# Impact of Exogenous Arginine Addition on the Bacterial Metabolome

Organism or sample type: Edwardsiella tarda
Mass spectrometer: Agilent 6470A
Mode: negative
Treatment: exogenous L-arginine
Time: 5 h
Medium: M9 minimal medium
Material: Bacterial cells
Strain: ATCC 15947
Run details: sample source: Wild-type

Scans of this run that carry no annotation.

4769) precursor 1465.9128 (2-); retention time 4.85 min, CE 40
strong (>30%): 1456.405 1456.903 1457.403 1465.908
medium (5-30%): 217.881 217.908 221.066 242.043 268.059 383.119 1335.377 1396.885 1406.895 1415.457 1415.899 1447.395 1447.898 1448.397

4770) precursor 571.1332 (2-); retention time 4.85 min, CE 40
strong (>30%): 134.046 571.133
medium (5-30%): 96.968 102.647 111.019 111.857 123.847 136.571 136.583 158.924 195.098 205.743 303.438 309.117 467.367 531.128

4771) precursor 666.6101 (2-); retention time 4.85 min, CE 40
strong (>30%): 111.018 134.046 217.083 261.074 666.609
medium (5-30%): 96.968 99.007 113.023 120.098 145.063 174.042 211.000 217.048 303.434 555.521 556.641 892.421 933.537

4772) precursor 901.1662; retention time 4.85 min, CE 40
strong (>30%): 78.958 134.046 211.001 697.406
medium (5-30%): 78.937 133.156 201.876 250.204 256.090 373.852

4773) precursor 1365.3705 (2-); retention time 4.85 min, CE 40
strong (>30%): 1315.390 1346.852 1347.351 1347.832 1356.357 1365.379
medium (5-30%): 221.067 242.043 268.060 1234.327 1234.849 1254.842 1255.335 1314.880 1337.855 1338.359 1355.864 1356.861

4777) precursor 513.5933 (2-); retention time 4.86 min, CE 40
strong (>30%): 111.019 134.046 217.083
medium (5-30%): 78.958 96.968 174.041 211.001 217.047 261.074 513.593 766.114
weak (<5%): 346.056 419.049 473.080 634.067

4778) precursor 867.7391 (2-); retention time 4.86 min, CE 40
strong (>30%): 140.011 767.722 817.731 818.230 867.738
medium (5-30%): 182.021 221.066 242.043 383.119 506.128 657.692 668.181 758.717 768.226 808.726 818.732 858.730 992.289

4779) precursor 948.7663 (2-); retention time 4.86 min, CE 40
strong (>30%): 140.011 848.749 898.757 899.258 948.766
medium (5-30%): 182.021 221.066 242.043 383.119 506.127 545.172 668.181 738.720 849.250 889.752 899.759 939.760 992.287

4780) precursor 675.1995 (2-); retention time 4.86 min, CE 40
strong (>30%): 99.008 383.119 484.143 565.169 675.201
medium (5-30%): 101.023 113.023 161.044 179.055 221.066 463.139 484.645 515.161 535.158 545.172 565.671 666.196 707.225

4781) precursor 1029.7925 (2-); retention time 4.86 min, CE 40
strong (>30%): 929.776 979.784 980.282 1029.791
medium (5-30%): 161.044 182.021 221.066 242.043 383.119 545.172 668.181 819.745 930.275 970.778 971.276 980.779 1020.787 1021.286

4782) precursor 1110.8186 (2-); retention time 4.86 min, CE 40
strong (>30%): 1010.802 1060.810 1061.311 1110.819
medium (5-30%): 182.021 221.066 242.043 383.119 545.171 830.234 900.774 992.290 1011.302 1051.803 1052.302 1061.808 1101.815 1102.310

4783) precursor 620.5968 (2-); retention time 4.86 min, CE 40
strong (>30%): 111.019 134.046 170.038 620.596
medium (5-30%): 96.968 128.034 158.924 174.978 192.989 211.001 303.456 305.017 328.044 469.050 535.074 553.066 608.109 633.088

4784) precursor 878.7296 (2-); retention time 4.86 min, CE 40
strong (>30%): 140.011 718.691 719.191 768.701 828.720 829.219 878.728
medium (5-30%): 182.022 221.066 242.043 268.059 348.046 769.205 818.704 819.216 819.715 869.717 1153.329

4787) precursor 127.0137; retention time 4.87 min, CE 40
strong (>30%): 127.014
medium (5-30%): 86.024

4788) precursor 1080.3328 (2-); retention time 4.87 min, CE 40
strong (>30%): 221.066 383.119 889.276 970.303 970.802 1080.332
medium (5-30%): 161.044 545.171 707.226 859.265 869.278 889.777 920.296 940.291 971.300 1020.309 1071.325 1071.828

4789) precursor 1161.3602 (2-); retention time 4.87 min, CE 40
strong (>30%): 383.119 970.304 1051.329 1051.829 1161.359
medium (5-30%): 161.044 221.066 545.172 707.225 869.278 970.801 1001.321 1021.318 1101.341 1110.816 1111.317 1152.352 1152.844

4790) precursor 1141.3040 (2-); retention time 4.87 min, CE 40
strong (>30%): 1132.301 1132.794 1141.307
medium (5-30%): 182.021 221.067 242.043 268.059 383.118 881.249 1082.290 1091.296 1091.797 1123.294 1123.794 1133.264
weak (<5%): 545.167 1640.497 2022.547

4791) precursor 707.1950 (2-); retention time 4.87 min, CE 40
strong (>30%): 99.007 657.187 707.195
medium (5-30%): 101.023 113.023 117.018 128.034 139.000 153.016 181.011 225.037 243.048 383.119 576.158 607.179 607.680 626.170 657.690

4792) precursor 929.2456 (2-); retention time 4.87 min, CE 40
strong (>30%): 140.011 819.241 869.249 879.235 929.244
medium (5-30%): 182.021 221.066 242.043 383.119 788.224 788.727 819.740 829.226 869.750 870.236 879.737 920.235 920.738

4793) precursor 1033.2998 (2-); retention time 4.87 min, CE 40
strong (>30%): 869.249 950.276 950.775
medium (5-30%): 161.045 181.011 220.963 221.067 225.037 243.048 383.120 387.090 405.101 545.175 869.746 900.264 900.770 951.270 982.785

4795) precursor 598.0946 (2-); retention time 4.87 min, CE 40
strong (>30%): 111.019 217.774 598.092
medium (5-30%): 96.968 110.035 134.046 179.101 217.734 217.817 224.856 232.021 323.030 525.749 585.148 586.136 720.980 867.453

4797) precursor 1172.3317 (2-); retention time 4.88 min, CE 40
strong (>30%): 383.120 1031.303 1062.320 1062.816 1112.329 1112.822 1122.311 1163.316 1163.813
medium (5-30%): 182.021 214.072 221.066 242.043 243.047 1031.810 1113.318 1121.808 1122.812

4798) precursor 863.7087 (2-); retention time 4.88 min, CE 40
strong (>30%): 622.646 703.667 753.676 754.180 804.184 804.692 813.699 863.708
medium (5-30%): 171.944 538.061 704.174 732.683 754.693 760.146 803.687 814.201 854.707 922.190

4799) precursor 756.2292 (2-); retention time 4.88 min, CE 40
strong (>30%): 383.119 565.169 646.197 646.698 756.226
medium (5-30%): 113.023 161.044 179.055 221.066 544.164 545.172 565.672 596.188 625.190 696.204 707.225 747.222 869.278

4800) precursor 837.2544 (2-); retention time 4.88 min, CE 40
strong (>30%): 221.066 383.119 646.196 677.214 727.223 727.724 837.253
medium (5-30%): 161.044 545.172 565.169 616.185 625.191 646.698 697.212 707.225 777.231 828.249 869.279

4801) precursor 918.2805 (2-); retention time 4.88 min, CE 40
strong (>30%): 221.066 383.119 727.223 758.242 808.250 808.751 918.280
medium (5-30%): 161.044 545.172 697.212 706.218 707.225 727.723 758.742 778.239 858.258 869.278 909.275

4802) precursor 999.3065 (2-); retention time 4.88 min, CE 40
strong (>30%): 221.066 383.119 808.250 889.277 889.778 999.307
medium (5-30%): 161.044 545.172 707.226 778.240 808.751 839.269 839.771 859.266 869.278 890.279 939.285 990.302

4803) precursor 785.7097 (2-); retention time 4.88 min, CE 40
strong (>30%): 140.011 576.666 686.696 736.704 737.205
medium (5-30%): 113.023 182.021 221.066 242.043 383.120 506.128 555.660 668.181 677.691 687.198 727.698 787.214 830.235

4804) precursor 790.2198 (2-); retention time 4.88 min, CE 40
strong (>30%): 626.169 657.187 707.196 707.697
medium (5-30%): 113.023 117.018 139.000 153.016 181.011 221.066 225.038 243.048 383.120 387.090 405.101 626.670 657.690 708.196

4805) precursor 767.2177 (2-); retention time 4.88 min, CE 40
strong (>30%): 626.169 657.188 707.196 707.697
medium (5-30%): 113.023 117.018 139.000 153.016 181.011 225.038 243.049 387.091 405.100 576.159 607.180 626.671 657.689 708.197
